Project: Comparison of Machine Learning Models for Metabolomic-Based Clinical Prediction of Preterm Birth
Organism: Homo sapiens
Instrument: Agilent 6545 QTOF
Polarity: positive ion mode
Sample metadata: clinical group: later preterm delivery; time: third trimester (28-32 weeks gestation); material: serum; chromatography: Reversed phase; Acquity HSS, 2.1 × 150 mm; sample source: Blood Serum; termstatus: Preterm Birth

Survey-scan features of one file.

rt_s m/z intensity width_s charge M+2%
340 291.118 1.4e3 4 - -
340 582.320 8.3e2 3 2 -
341 253.104 4.9e3 3 1 -
341 234.111 1.7e3 4 - -
341 235.130 1.7e3 3 1 -
341 311.145 7.1e3 11 1 -
341 267.119 2.4e3 14 - -
341 243.156 8.2e2 9 - -
342 205.083 1.7e3 9 - -
342 177.088 1.4e3 6 - -
343 233.200 1.3e3 5 1 -
343 205.131 8.3e2 4 - -
343 271.151 6.1e3 18 - -
343 207.159 5.6e3 4 1 10
343 366.180 1.0e3 3 1 -
343 177.127 9.4e2 4 - -
344 224.185 1.1e3 3 - -
344 199.094 1.0e3 4 - -
344 267.156 1.4e3 8 1 -
344 192.065 9.2e2 3 - -
344 139.111 9.0e2 5 - -
345 250.141 1.6e3 4 - -
345 228.159 1.4e3 3 - -
346 245.174 1.8e3 3 - -
346 463.249 1.7e3 8 1 -
346 397.145 1.4e3 5 - -
346 224.125 3.9e3 4 1 -
346 174.091 2.2e3 6 - -
347 98.984 7.0e3 4 - -
347 310.200 1.1e3 4 - -
347 313.125 9.7e2 8 - -
347 393.178 1.9e3 6 - -
347 155.046 1.4e3 4 - -
347 355.125 8.9e2 3 - -
347 311.109 8.4e2 4 - -
347 210.112 4.3e3 3 1 -
347 309.226 3.7e3 7 1 -
347 387.129 8.5e2 3 - -
348 273.166 1.3e3 4 - -
348 246.094 1.2e3 4 - -
348 537.323 6.5e3 7 - -
348 343.135 1.3e3 4 - -
348 153.090 8.0e2 5 - -
348 238.141 6.4e3 3 1 -
348 309.129 2.0e3 4 1 -
348 257.099 1.4e3 18 - -
348 161.060 1.1e3 3 - -
349 301.161 3.5e3 10 1 -
349 213.160 8.4e2 3 - -
349 216.159 8.2e2 4 - -
349 287.145 4.2e3 10 - -
349 300.215 1.6e3 4 - -
349 171.149 9.5e2 3 - -
349 249.109 5.9e3 5 1 -
349 200.128 4.1e3 3 1 -
349 538.326 1.5e3 7 - -
350 383.211 8.1e2 6 - -
350 269.099 3.3e3 5 1 -
350 206.114 2.1e3 3 - -
350 251.088 1.9e3 9 - -
350 86.517 9.8e2 6 - -
350 274.140 9.7e2 4 - -
351 292.069 4.5e3 5 1 -
351 311.145 3.2e3 4 1 -
351 188.000 2.6e3 4 - -
351 219.098 1.5e3 8 1 -
351 136.056 1.5e3 6 - -
351 355.166 9.1e2 4 - -
351 206.086 9.0e2 4 - -
351 156.068 8.4e2 7 - -
351 99.080 5.6e3 5 - -
351 482.189 3.9e3 3 1 -
351 247.085 3.3e3 3 1 -
351 289.201 2.9e3 4 1 -
351 405.205 2.1e3 3 1 16
351 218.087 1.8e3 3 2 -
351 155.038 1.6e3 4 - -
351 281.097 1.4e3 5 - -
351 425.211 1.1e3 3 - -
351 321.122 1.1e3 3 - -
351 343.066 1.1e3 4 - -
351 434.158 3.5e3 3 1 -
351 191.128 2.8e3 3 - -
351 71.085 2.7e3 5 - -
351 235.092 2.7e3 5 1 -
351 161.064 2.2e3 6 - -
351 212.097 2.1e3 3 - -
351 202.112 1.8e3 3 2 -
351 291.119 1.5e3 5 1 -
351 297.170 1.5e3 3 2 -
351 229.076 1.3e3 3 - -
351 507.275 1.1e3 9 - -
351 337.092 1.1e3 3 - -
351 223.048 9.5e2 3 - -
351 112.990 9.4e2 6 - -
351 419.194 9.3e2 3 - -
352 172.028 4.0e3 5 - -
352 295.114 1.9e3 4 1 -
352 581.349 4.2e3 8 - -
352 203.066 3.1e3 3 1 -
352 289.147 1.0e3 3 - -
352 290.044 9.2e2 6 - -
353 141.091 9.5e2 4 - -
353 375.234 7.0e3 8 1 -
353 194.088 1.7e3 3 - -
353 351.134 1.1e3 3 - -
353 174.185 1.0e3 4 - -
353 241.104 5.4e3 4 1 -
353 241.141 1.5e3 13 - -
354 283.151 3.4e3 4 1 -
354 259.151 3.7e3 4 1 -
354 582.352 1.0e3 8 - -
354 179.598 1.4e3 3 2 -
354 214.075 8.7e2 4 - -
355 338.185 4.0e3 4 - -
355 363.272 1.9e3 2 1 -
355 105.052 1.8e3 3 - -
355 268.180 1.6e3 3 - -
355 299.145 1.7e3 15 1 -
355 224.162 9.3e2 4 - -
356 161.096 9.9e2 4 - -
356 229.141 5.8e3 4 - -
356 551.302 1.0e3 8 1 -
357 222.146 1.2e3 4 - -
357 251.184 8.2e2 3 - -
357 285.167 5.0e3 4 - -
357 279.156 1.4e3 13 1 -
357 211.096 1.3e3 8 - -
357 179.104 5.5e3 4 1 -
357 149.060 3.4e3 3 1 -
357 625.375 2.6e3 8 1 -
357 343.172 1.6e3 7 1 -
357 105.033 1.0e3 3 - -
358 420.263 1.4e3 9 - -
358 148.075 1.3e3 4 - -
358 152.016 5.7e3 3 1 -
359 115.998 1.1e3 3 - -
359 157.122 8.1e2 3 - -
360 195.099 3.6e3 4 - -
360 144.138 2.1e3 4 - -
360 139.111 1.6e3 3 - -
360 326.193 1.6e3 3 - -
360 333.143 6.2e3 3 1 6
360 243.156 5.6e3 6 1 -
360 262.141 1.2e3 3 - -
360 217.080 1.1e3 10 - -
360 209.078 9.0e2 5 - -
360 337.124 1.9e3 4 1 -
360 346.195 1.2e3 8 2 -
361 288.148 4.0e3 3 1 -
361 246.195 1.2e3 3 - -
361 126.549 8.0e2 8 - -
361 81.520 8.9e2 60 - -
361 224.212 5.2e3 3 1 -
362 669.401 1.4e3 8 - -
362 166.122 1.1e3 4 - -
362 295.150 2.6e3 5 1 -
362 283.114 1.5e3 5 - -
362 188.105 1.1e3 3 - -
362 257.135 1.7e3 8 - -
362 265.188 1.2e3 3 - -
363 149.023 2.9e3 4 - -
363 339.180 1.1e3 8 - -
363 271.151 5.2e3 7 1 -
363 295.189 2.7e3 3 - -
364 338.185 4.5e3 4 - -
364 181.122 3.4e3 4 1 -
364 464.289 1.9e3 9 1 -
364 259.093 1.2e3 4 - -
364 341.156 1.2e3 7 - -
364 368.208 1.3e3 8 2 -
365 263.088 8.9e2 32 - -
365 235.130 3.4e3 10 - -
365 111.080 2.8e3 4 - -
365 295.248 2.1e3 3 1 -
365 261.107 1.5e3 6 - -
365 327.140 1.3e3 4 - -
365 352.172 1.2e3 3 - -
366 380.196 2.9e3 4 1 -
366 313.161 1.8e3 4 1 -
366 317.192 1.8e3 3 1 -
366 296.184 1.5e3 5 - -
366 223.093 1.5e3 6 - -
366 167.106 1.3e3 4 - -
366 370.154 1.0e3 6 - -
366 142.122 8.6e2 5 - -
366 389.213 8.3e2 6 - -
366 249.109 3.4e3 4 1 -
366 291.117 3.1e3 4 1 -
366 163.567 2.4e3 4 2 -
366 247.153 2.3e3 5 1 -
366 143.054 2.1e3 4 - -
366 285.100 1.2e3 3 - -
366 387.198 1.2e3 6 1 -
367 289.140 1.6e3 4 1 -
367 236.126 1.4e3 3 - -
368 172.133 1.7e3 4 - -
368 194.115 8.9e2 4 - -
368 253.141 2.3e3 7 1 -
368 178.086 1.1e3 4 - -
368 231.060 1.0e3 4 - -
369 255.120 3.9e3 4 1 -
369 192.100 1.2e3 4 - -
369 339.177 1.5e3 6 - -
369 217.142 1.1e3 4 - -
369 433.239 8.9e2 11 - -
369 141.554 1.8e3 4 - -
369 390.221 1.1e3 8 - -
369 287.182 4.1e3 6 1 -
369 185.116 1.6e3 4 - -
369 295.114 1.4e3 7 - -
370 164.107 1.8e3 4 - -
370 431.223 9.1e2 7 1 -
370 352.201 1.5e3 4 - -
370 412.230 9.3e2 8 - -
371 301.161 1.7e3 8 1 -
371 227.059 1.1e3 4 - -
371 125.096 8.1e2 6 - -
372 211.094 3.2e3 4 1 -
372 208.094 2.5e3 4 - -
372 342.187 2.0e3 4 1 -
372 232.989 1.5e3 4 - -
372 134.546 1.3e3 4 - -
372 171.101 1.0e3 5 - -
372 254.971 9.6e2 4 - -
372 234.986 8.9e2 4 - -
372 233.076 1.6e3 4 - -
372 265.140 4.5e3 8 - -
372 477.265 1.1e3 10 - -
373 147.080 9.6e2 6 - -
373 312.178 9.1e2 4 - -
373 233.114 2.8e3 15 - -
374 302.231 1.8e3 3 1 -
374 361.218 1.0e3 3 - -
374 241.140 1.6e3 5 - -
375 595.365 6.3e3 8 1 -
375 236.128 1.1e3 4 - -
375 305.134 1.3e3 11 - -
375 521.291 1.1e3 7 - -
376 237.109 4.4e3 4 - -
376 260.125 8.2e2 4 - -
376 205.131 2.2e3 4 - -
376 231.097 1.3e3 11 - -
377 291.203 9.9e2 4 - -
377 308.174 1.3e3 3 - -
377 281.171 8.6e2 5 - -
378 205.083 4.3e3 4 1 -
378 186.148 1.1e3 4 - -
378 639.391 4.0e3 8 1 -
378 355.171 1.1e3 4 - -
378 220.131 9.0e2 4 - -
378 264.156 1.7e3 3 - -
378 275.124 1.1e3 7 - -
379 281.135 5.8e3 5 1 -
379 267.120 5.5e3 4 1 -
379 241.104 1.2e3 5 - -
379 303.119 4.6e3 4 - -
379 105.033 1.8e3 4 - -
379 255.120 4.4e3 4 1 -
379 242.175 3.8e3 3 1 -
380 223.094 3.2e3 4 1 -
380 239.125 2.1e3 5 - -
380 247.094 1.5e3 4 - -
380 247.129 1.1e3 7 - -
380 303.083 4.3e3 4 1 -
380 285.166 1.6e3 5 1 -
380 499.249 1.2e3 4 1 -
380 126.548 1.1e3 3 - -
380 155.106 1.1e3 4 - -
380 127.112 1.1e3 4 - -
380 133.065 1.0e3 4 - -
380 149.059 8.6e2 5 - -
381 339.176 3.4e3 4 1 -
381 341.156 3.2e3 4 1 -
381 217.081 1.1e3 4 - -
381 565.317 1.1e3 9 - -
381 363.215 3.3e3 3 1 -
381 353.203 2.2e3 9 2 -
382 683.417 2.2e3 8 - -
382 227.126 1.1e3 7 - -
382 323.145 9.0e2 21 - -
383 333.129 1.0e3 4 - -
383 412.222 9.7e2 3 - -
383 200.164 8.2e2 9 - -
383 212.164 2.5e3 3 - -
383 230.174 1.6e3 3 - -
384 299.145 3.2e3 4 1 -
384 235.093 2.4e3 4 - -
384 279.156 2.1e3 14 1 -
384 222.146 6.3e3 9 1 -
384 375.216 2.3e3 9 2 -
384 190.086 1.2e3 4 - -
385 225.110 1.2e3 6 - -
385 130.064 9.4e2 4 - -
385 727.442 1.0e3 8 - -
385 609.343 9.1e2 8 - -
386 285.129 1.1e3 5 - -
386 242.114 9.9e2 3 - -
386 202.082 8.1e2 4 - -
386 329.156 1.9e3 7 - -
386 367.267 1.1e3 7 - -
386 252.123 1.3e3 5 - -
386 293.194 1.2e3 6 - -
387 134.097 4.5e3 4 1 -
387 293.135 3.5e3 5 1 -
387 122.096 2.2e3 5 - -
387 203.110 1.1e3 7 - -
387 105.033 1.2e3 3 - -
387 195.099 1.1e3 6 - -
387 303.161 8.3e2 4 - -
388 397.228 2.0e3 9 2 -
388 123.044 1.0e3 3 - -
388 268.224 3.7e3 3 1 -
388 309.130 1.4e3 4 - -
389 250.141 2.7e3 5 - -
389 419.242 1.7e3 9 - -
390 265.104 9.0e2 8 - -
390 367.135 4.4e3 3 1 -
390 433.275 3.3e3 8 1 -
390 241.104 1.5e3 4 - -
390 202.216 8.5e2 3 - -
391 478.305 9.5e2 9 - -
391 314.231 8.9e2 4 - -
391 339.176 3.8e3 5 1 -
391 216.195 1.7e3 3 - -
391 257.135 1.0e3 6 - -
391 302.031 1.0e3 3 - -
391 403.228 8.8e2 10 - -
392 214.143 1.8e3 4 - -
392 441.255 1.4e3 8 - -
392 477.302 4.5e3 10 - -
393 219.174 1.7e3 4 - -
393 157.122 1.1e3 3 - -
393 96.960 8.7e2 80 - -
393 242.114 1.2e3 3 - -
394 290.268 9.1e2 3 - -
394 237.145 4.0e3 10 - -
394 347.229 3.0e3 4 1 -
394 219.097 1.4e3 6 - -
394 521.328 5.9e3 9 1 5
394 178.099 3.0e3 3 - -
394 291.119 1.4e3 6 - -
394 329.191 1.1e3 8 - -
394 463.268 1.0e3 9 - -
394 235.093 1.0e3 5 - -
395 280.187 1.3e3 5 - -
395 107.085 8.8e2 20 - -
395 121.089 5.9e3 4 - -
395 205.122 3.0e3 4 1 -
395 262.237 1.9e3 3 1 -
396 263.124 3.4e3 7 - -
396 277.176 1.7e3 4 1 -
396 278.137 9.9e2 4 - -
396 122.096 2.4e3 6 - -
397 267.119 4.6e3 4 1 -
397 236.161 1.5e3 4 - -
397 565.354 6.6e3 8 1 5
397 287.182 2.8e3 4 1 -
397 305.133 1.8e3 6 1 -
397 387.233 1.4e3 6 - -
397 171.138 1.4e3 3 - -
398 243.158 2.4e3 3 1 -
398 261.169 2.3e3 3 1 -
398 170.575 1.4e3 4 - -
398 333.129 8.3e2 8 - -
398 150.062 8.1e2 4 - -
398 331.208 3.8e3 6 1 -
398 214.143 2.2e3 4 1 -
399 609.380 6.0e3 8 - -
399 269.114 1.9e3 4 1 -
399 310.198 1.2e3 5 - -
400 256.190 2.1e3 3 1 -
400 303.162 1.3e3 3 - -
400 278.172 2.1e3 4 - -
400 610.383 1.4e3 9 1 -
400 241.176 1.2e3 4 - -
401 257.135 9.6e2 8 - -
401 231.098 8.5e2 5 - -
402 313.161 6.6e3 5 - -
402 352.201 3.3e3 3 1 -
402 252.242 1.1e3 4 - -
402 311.145 1.0e3 9 - -
402 315.263 8.1e2 3 - -
402 653.406 4.9e3 8 1 6
402 192.136 1.1e3 4 - -
403 375.233 2.8e3 5 1 -
403 119.085 6.8e3 4 1 -
403 314.164 8.1e2 5 - -
403 248.128 1.3e3 4 - -
404 360.210 2.4e3 10 2 -
404 295.150 4.0e3 7 - -
404 271.114 3.8e3 5 1 -
404 697.432 2.7e3 8 1 -
404 285.166 1.7e3 9 - -
405 264.112 1.3e3 4 - -
405 382.223 3.2e3 8 2 -
405 207.099 2.7e3 4 1 -
405 238.142 1.1e3 6 - -
405 286.094 9.5e2 4 - -
405 741.458 1.3e3 9 1 -
